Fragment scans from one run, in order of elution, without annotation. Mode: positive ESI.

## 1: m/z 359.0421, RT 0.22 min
strong (>30%): 359.0428
medium (5-30%): 269.0457 301.0351 114.8928 96.9204 112.8952 270.0480
weak (<5%): 257.0642 204.0252 232.8939 98.9184 205.0259 300.9477 126.9571 120.0018 240.9639 199.9895 80.9460 178.0058 104.9908 90.9791 164.0272

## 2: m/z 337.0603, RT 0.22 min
strong (>30%): 337.0596
medium (5-30%): 204.0235 96.9223 279.0583 146.0124 164.9227
weak (<5%): 217.0525 233.0523 278.8942 219.0299 268.8482 247.0620 80.9478 156.8763 179.9530 178.0093 251.9298 206.8983 232.9947 280.8734 205.0224 220.0426

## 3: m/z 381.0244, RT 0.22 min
strong (>30%): 203.0497 381.0211
medium (5-30%): 198.8627 80.9476 264.8501 255.0298 221.0617 199.9913 337.0468 206.8919 256.8255 164.9265 208.8872 323.0154
weak (<5%): 160.0357 261.0989 205.0879 353.0420 150.9955 200.0357 112.8954 324.9278

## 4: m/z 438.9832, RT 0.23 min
strong (>30%): 403.0047
medium (5-30%): 80.9481 381.0238 198.8616 164.9276 222.8858 404.0109 256.8186 261.0057 200.8556 196.8622 258.8120
weak (<5%): 154.9731 318.8014 398.9802 199.9837 382.0139 390.9753 191.0735 230.8127 225.0279 320.7862

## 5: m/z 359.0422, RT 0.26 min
strong (>30%): 359.0428
medium (5-30%): 269.0477 199.9892 204.0226 255.0291
weak (<5%): 315.0539 301.0344 180.0099 257.0493 195.0448 270.0458 192.0232 178.0448 178.9951 287.0568 340.0784 186.7910 271.0630 159.8984 132.0042 323.0197 175.0446

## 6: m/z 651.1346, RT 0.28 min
strong (>30%): 315.0788 359.0418 651.1345
medium (5-30%): 316.0824 360.0439 403.0048
weak (<5%): 337.0607 317.0863

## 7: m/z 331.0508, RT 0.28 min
strong (>30%): 331.0509
medium (5-30%): 225.0503 305.0641 287.0518 243.0662 183.0403
weak (<5%): 269.0474 203.0506 231.0648 306.0698 220.0592 250.9420 125.1028 178.0045 170.9365 172.0416 199.0378 124.0048 158.0094 158.9863 329.0353 164.9277

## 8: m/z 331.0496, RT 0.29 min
strong (>30%): 331.0529
medium (5-30%): 287.0526 305.0668 269.0378 181.0640 243.0628 225.0569 285.0590 185.0184 249.0728 150.9786 203.0480
weak (<5%): 288.0543 247.0575 198.0090 240.0141 199.0573 135.0082 182.0334 142.0155 290.0417 279.0815

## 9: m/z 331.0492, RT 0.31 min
strong (>30%): 331.0525
medium (5-30%): 287.0547 243.0627 305.0675 225.0528 269.0427
weak (<5%): 306.0685 243.0935 210.9304 257.9975 127.9997 251.0247 118.9890 120.9855 215.0193 280.1784 109.9802 179.0113 182.0135 187.0721 189.0577 154.8775

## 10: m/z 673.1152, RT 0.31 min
strong (>30%): 673.1174 337.0591 315.0786 381.0246
medium (5-30%): 316.0826 338.0637 382.0262 279.0551 418.9764 396.9974 204.0160
weak (<5%): 203.0538 261.0788 359.0494 583.1113 383.1334 338.0922 360.0375 544.0003 332.0491 175.0450 199.9849

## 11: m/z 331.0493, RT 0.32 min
strong (>30%): 331.0514
medium (5-30%): 305.0620 287.0532 243.0639 269.0434 207.0435 225.0552 150.9760 261.0727
weak (<5%): 169.0302 200.0779 199.0736 315.0243 135.0180 170.9843 287.1248 240.0152 288.9615 163.9685 150.0564 175.9809 304.1513

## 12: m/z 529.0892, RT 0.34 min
strong (>30%): 337.0597 359.0450
medium (5-30%): 191.0135 204.0213 315.0962 338.0604 290.0490
weak (<5%): 397.9967 269.0440 255.0313 225.0464 443.9136 315.0580 279.0588 360.0518 499.0015 316.0838 346.0032 384.7564 199.9910 247.0574 375.0173

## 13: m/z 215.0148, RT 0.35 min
strong (>30%): 215.0155
medium (5-30%): 132.1017 189.0910 175.0294 166.0207 116.0010 130.0455 152.9771 86.0953 165.0046 131.9268 170.0393
weak (<5%): 174.9910

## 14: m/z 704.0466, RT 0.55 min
strong (>30%): 644.0083
medium (5-30%): 315.0681 645.0223 569.4423 83.0200 200.0363 670.9312 645.3021 647.0040 568.9203 674.8618 643.7407 452.9293 643.8983 646.6744 359.0352
weak (<5%): 470.6640 449.0008 96.9186 353.0225

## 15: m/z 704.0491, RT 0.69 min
strong (>30%): 644.0146
medium (5-30%): 645.0231 683.8976 406.9813 627.9284 522.9929 481.0703 549.9665
weak (<5%): 432.0138 643.9103 511.9733 539.0497 346.8873 375.0099 611.8085

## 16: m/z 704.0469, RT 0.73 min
strong (>30%): 644.0158
medium (5-30%): 645.0113 646.0055 482.1976 487.9087 459.9450 517.9996 315.0817 490.8501 580.1331 595.9905 643.1254
weak (<5%): 505.7901 590.7896 666.9805 631.0230 645.1630 268.1301 591.0462 625.9882

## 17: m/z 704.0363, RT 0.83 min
strong (>30%): 644.0103
medium (5-30%): 645.0149 451.3626
weak (<5%): 648.6736 374.0598 640.9941 150.9987 199.9855 567.8828

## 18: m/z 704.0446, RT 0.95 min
strong (>30%): 644.0125
medium (5-30%): 645.0200 510.2258 513.8157 646.0331 538.4041 586.8123
weak (<5%): 576.6973 644.8832 607.8694

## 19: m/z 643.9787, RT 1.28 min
strong (>30%): 459.3376 552.8701 601.6566 536.6292 574.8936 492.8932 581.3795 526.8581 474.7675

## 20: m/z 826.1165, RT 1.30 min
strong (>30%): 622.0264 205.0981
medium (5-30%): 644.0098 188.0683 146.0626 623.0355 208.9191 545.1006 710.8606 621.9705 663.9706 207.0677 475.9664 269.9284 688.7856 219.0106 701.7899 584.9694 205.1438 549.0128 706.8080 550.9216

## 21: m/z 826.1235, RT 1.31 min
strong (>30%): 622.0323 623.0320
medium (5-30%): 205.0917 188.0673 206.0976 624.0435 643.9952 184.0990 510.8168 622.0919 414.9664 535.1051 735.8538 228.0838 621.9128 573.0706 720.8940 774.0189 546.7699 623.4760 513.5668
weak (<5%): 543.1184

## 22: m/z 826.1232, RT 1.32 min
strong (>30%): 622.0270 205.0950
medium (5-30%): 623.0378 624.0294 188.0692 249.0643 540.0327 619.9825 359.8028 717.1020 452.3713 644.0085 693.2021
weak (<5%): 189.0712 586.9107 622.9945 688.9178 201.1151 587.9232 146.0580 163.0058 226.9340

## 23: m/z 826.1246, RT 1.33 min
strong (>30%): 622.0328 205.0962
medium (5-30%): 623.0275 188.0721 249.0526 706.1888
weak (<5%): 540.0163 513.0662 146.0600 589.9169 539.9995 747.0142 646.0194 206.0986 612.7504 748.0204 607.1060 635.0705 762.0417 435.0757 690.0579

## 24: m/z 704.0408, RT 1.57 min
strong (>30%): 644.0111
medium (5-30%): 645.0152 83.0212
weak (<5%): 435.7616 646.0140 90.9784 627.9277

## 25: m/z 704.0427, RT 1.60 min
strong (>30%): 644.0134
medium (5-30%): 645.0095 643.9125 84.0821 646.0255 582.8044
weak (<5%): 685.9795 590.8127 602.0053 83.0231 474.8164

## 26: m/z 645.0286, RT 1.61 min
strong (>30%): 406.9953 83.0215 488.9764 412.8350 530.7011 377.0183 574.0004

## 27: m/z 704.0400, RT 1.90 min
strong (>30%): 644.0110 645.0189
medium (5-30%): 622.0509 84.0801 482.8838 277.9184 362.9286 536.8758 607.2915 593.9984 148.9293 206.8520 506.7860 643.8621 517.9946 581.9717 571.1611 645.9352
weak (<5%): 443.9362 470.9223

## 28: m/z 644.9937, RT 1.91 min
strong (>30%): 83.0219 480.8575 494.9591 554.8353 641.3972 442.8104 462.8635 528.7830 499.7803 549.8886
medium (5-30%): 330.8611 606.8521

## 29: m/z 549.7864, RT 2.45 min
strong (>30%): 159.0912 293.0099 83.0210 489.9620 392.2022 216.0972 456.9232 335.0905 541.2809 270.1051 416.9364 339.1273 375.1508 506.9015 175.0930 189.0907 314.9922 325.1533 110.0689 296.1464 324.1391 321.0151

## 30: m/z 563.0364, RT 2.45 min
strong (>30%): 293.0123
medium (5-30%): 295.0067 293.0971 294.0113 315.0081 272.0338 295.9988 517.0015 314.9373 505.4390 424.0862 493.0208 417.9893 496.0414 337.1324 387.0047 452.9357 533.0017 558.0085 289.1085
weak (<5%): 271.0292 464.9440

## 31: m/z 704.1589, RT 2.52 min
strong (>30%): 644.0165
medium (5-30%): 645.0191 132.9836 641.0862 516.0181 202.1173 83.0470 292.1265 141.0619 210.1593 522.7661 699.8147 166.0580 364.0804 475.0215 646.0062 391.7585 144.0663 276.0766 497.8688 519.7634 473.2198

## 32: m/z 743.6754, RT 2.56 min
strong (>30%): 743.6755
medium (5-30%): 737.9904 737.6794 240.1329 505.2774 382.1751 384.9117 680.3410 731.9916 578.3192 337.1494 654.6334 354.1713 299.0963 229.1514 86.0969 738.3256 425.7443 601.2002 738.6816 578.7959 157.0943

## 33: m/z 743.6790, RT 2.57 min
strong (>30%): 743.6781 240.1316
medium (5-30%): 681.3439 738.6755 504.7604 505.2643 738.0012 337.1511 269.1306 196.0293 738.3721 736.8474 167.0885 559.9609 294.1036 680.3454 358.9154 382.1578 496.2569 732.3227 671.1160 135.0004

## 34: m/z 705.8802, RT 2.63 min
strong (>30%): 644.0045
medium (5-30%): 644.9737 531.3076 410.2101 611.3555 645.0109 315.9592 642.2586 600.1064 638.3276 594.6792 569.9352 643.0085 703.8821 254.1434 594.9837 169.1306 430.8689 582.7794 559.8210 612.3113 587.8251

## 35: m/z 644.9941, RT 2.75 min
strong (>30%): 508.9675 595.8328 574.7946 586.7876 545.9179 600.9714 584.8550 500.1625 540.8433 617.2055 216.0967 453.1665 391.0561 471.0513 414.0616 386.0568 624.1086

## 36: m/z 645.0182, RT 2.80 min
strong (>30%): 530.4196 505.8142 480.7931 545.1572 354.8001 427.9371 504.0172 531.0212 160.9214 311.1333 349.0916 462.8266 643.2471 152.8848 520.9271 583.0262 627.2299 392.7753

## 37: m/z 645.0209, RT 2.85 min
strong (>30%): 430.9739 639.6984 404.7500 446.8152 543.3127 470.9150 515.8194 467.0781 559.1211 553.1592

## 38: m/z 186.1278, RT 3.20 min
strong (>30%): 163.1137
medium (5-30%): 145.1028 163.0084 127.0962 181.0177 135.0816 80.9451 117.0713 164.1145 186.1289 107.0490

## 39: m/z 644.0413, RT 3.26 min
strong (>30%): 550.1603 389.0617 431.2765 512.1954 544.4246 388.8158 216.9775 212.8650 299.1290 503.9990 519.3014 451.8677 452.2778 464.7758 135.0016 558.7783 593.0684 252.8402 442.9369 424.7711 425.0435 545.1910

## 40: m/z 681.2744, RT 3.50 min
strong (>30%): 429.1622 299.1348
medium (5-30%): 430.1656 271.1028 300.1482 411.1483 317.1240 605.0024 644.8985 411.0362 504.8639 457.5204 140.0589 512.2071 544.2612 301.1454 221.0838 86.0950 270.9787 163.0826 287.1142 471.0129

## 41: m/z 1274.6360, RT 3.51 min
strong (>30%): 1274.6508 1245.6140 1253.5977 1251.5288 1248.5212 1255.3236 1180.9292 1251.7452 1224.5050 1254.0507 1258.2401 1266.0778 1259.4873 679.8429 1241.8689 617.8246 1272.0984 1243.5969 1223.1991 1246.9139 1151.0068 1272.8040

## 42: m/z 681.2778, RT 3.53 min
strong (>30%): 299.1372 429.1608
medium (5-30%): 430.1663 300.1463 649.2527 471.2106 654.7318 241.0822 83.0257 500.8686 285.1189 197.8730 301.1406 512.1780 538.2521 572.5873 679.2532 442.9684 466.2192 642.2648 277.1182 544.2720

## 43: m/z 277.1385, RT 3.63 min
strong (>30%): 277.1408
medium (5-30%): 126.1385 231.0947 229.9909 267.0048
weak (<5%): 260.2256

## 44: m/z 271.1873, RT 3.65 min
strong (>30%): 271.1881
medium (5-30%): 201.0546 195.1389 255.1578 93.0699 133.0966 189.1555 234.1918 262.1461 265.0780 151.1460 174.8975
weak (<5%): 171.0446 267.1208 195.0949

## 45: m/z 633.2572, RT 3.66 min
strong (>30%): 633.2529 299.1355
medium (5-30%): 431.1743 283.1004 300.1370 327.1296 427.1432 333.1524 465.2230 623.2400 328.1468 365.1634 541.9985 429.1472 424.9112 524.8463 198.1057 324.1503 459.3410 157.1038 287.1351 390.8411

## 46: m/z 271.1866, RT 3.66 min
strong (>30%): 271.1869
medium (5-30%): 240.2363 118.0725 225.0613 256.2442 214.1508 250.9151 201.0470 139.0144 213.1818 106.0841 214.0911

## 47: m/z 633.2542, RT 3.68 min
strong (>30%): 633.2541 299.1374
medium (5-30%): 427.1515 428.1500 285.1189 429.1685 283.1063 235.7902
weak (<5%): 297.1687 473.2938 516.5193 164.9195 437.1916 255.1035 240.0972 344.1118 163.0869 175.0345 256.1391 197.1045 220.9287 302.1155

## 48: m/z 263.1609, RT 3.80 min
strong (>30%): 263.1609
medium (5-30%): 83.0214 261.1208 131.0482 217.9629 245.1088 252.0504

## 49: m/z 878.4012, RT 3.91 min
strong (>30%): 308.1244
medium (5-30%): 593.2614 309.1262 326.1357 594.2679
weak (<5%): 595.2570

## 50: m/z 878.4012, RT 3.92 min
strong (>30%): 308.1242
medium (5-30%): 593.2613 309.1277 594.2703 326.1336
weak (<5%): 310.1318 595.2665

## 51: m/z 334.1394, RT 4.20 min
strong (>30%): 334.1442
medium (5-30%): 251.1115 310.9300 244.9615

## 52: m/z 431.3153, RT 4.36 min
strong (>30%): 431.3196 413.3112
medium (5-30%): 395.2986 369.1916 269.1880 353.9828 367.2948 419.0905 315.0742 135.0381 128.0592 183.1168 175.8268 189.1585 370.6967 153.0001 285.9343 135.0820 298.3040 411.8411 81.0693 177.1234

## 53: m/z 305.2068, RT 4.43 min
strong (>30%): 305.2076
medium (5-30%): 267.1255 186.0168 232.1002 80.9485 82.9429 243.1261 84.9581
weak (<5%): 303.2947 303.2016

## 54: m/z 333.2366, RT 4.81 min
strong (>30%): 333.2389
medium (5-30%): 240.2645 331.2269 122.0082 259.8608 134.1042 124.1165 140.0620 101.0011 151.0922 179.9100 261.1297 236.8270

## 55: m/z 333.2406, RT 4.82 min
strong (>30%): 333.2384
medium (5-30%): 126.1021 290.7434 274.8628 290.2226 293.7960 255.2208 149.0948
weak (<5%): 290.8822

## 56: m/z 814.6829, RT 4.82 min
strong (>30%): 184.0722
medium (5-30%): 814.6897 736.6193
weak (<5%): 593.1718 186.0757 461.9610 440.4031 597.6113 712.2850

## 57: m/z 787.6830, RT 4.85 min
strong (>30%): 184.0726
medium (5-30%): 787.6805 575.6613 324.9414 574.8482 705.7686 601.1083 454.8432 637.7312 232.0781 730.1431 468.2026 671.0835 582.6016 622.6990 645.2536 545.6923 587.0800 459.1977 549.3007 412.2372 447.9192

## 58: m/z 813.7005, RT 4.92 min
strong (>30%): 184.0719
weak (<5%): 185.0749 527.5025

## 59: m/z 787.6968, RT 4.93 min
strong (>30%): 184.0717
medium (5-30%): 490.0969 104.1063 315.1299 278.1949 305.0945 552.1770 577.8934 578.2231 440.9216 465.1635 637.1396 473.3168 260.8268 595.8607 675.5408 621.0524 158.9072 619.1777 665.0435 680.6050 695.1030

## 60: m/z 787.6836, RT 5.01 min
strong (>30%): 184.0711
medium (5-30%): 605.5513 186.0775
weak (<5%): 687.5009 185.0752 380.7323 606.5623 742.3249 604.8274 399.2161 769.7183 184.0362 494.6511 728.7239 490.3615 576.0745 663.0087 754.3159 425.7284 609.9923

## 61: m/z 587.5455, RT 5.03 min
strong (>30%): 587.5435
medium (5-30%): 353.2791 267.0508 330.1628 558.0144 455.3102 538.4478 585.3270 260.8299 216.0280 547.1789 545.2897 367.1315 527.2756 544.8430 255.9997 285.1214 329.9679 185.0271 520.9875 449.1326 280.8250

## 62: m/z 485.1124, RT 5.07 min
strong (>30%): 485.1156
medium (5-30%): 281.2487 431.3537 228.2339 164.1099 480.2461 323.2156 171.1474 416.3506 458.3777 244.0536 333.2462 377.3438 425.2840 223.0741 468.3879 149.1298 155.1036 169.0804 452.3926 483.2164 395.3529

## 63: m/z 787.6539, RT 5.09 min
strong (>30%): 184.0726
medium (5-30%): 787.6596 185.0751 186.0694
weak (<5%): 363.9347 615.9803 648.6100 722.9028 429.2503 396.2676 476.0854

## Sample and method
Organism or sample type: Homo sapiens
Mass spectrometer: maXis
Title: DrugMetabolism
Repository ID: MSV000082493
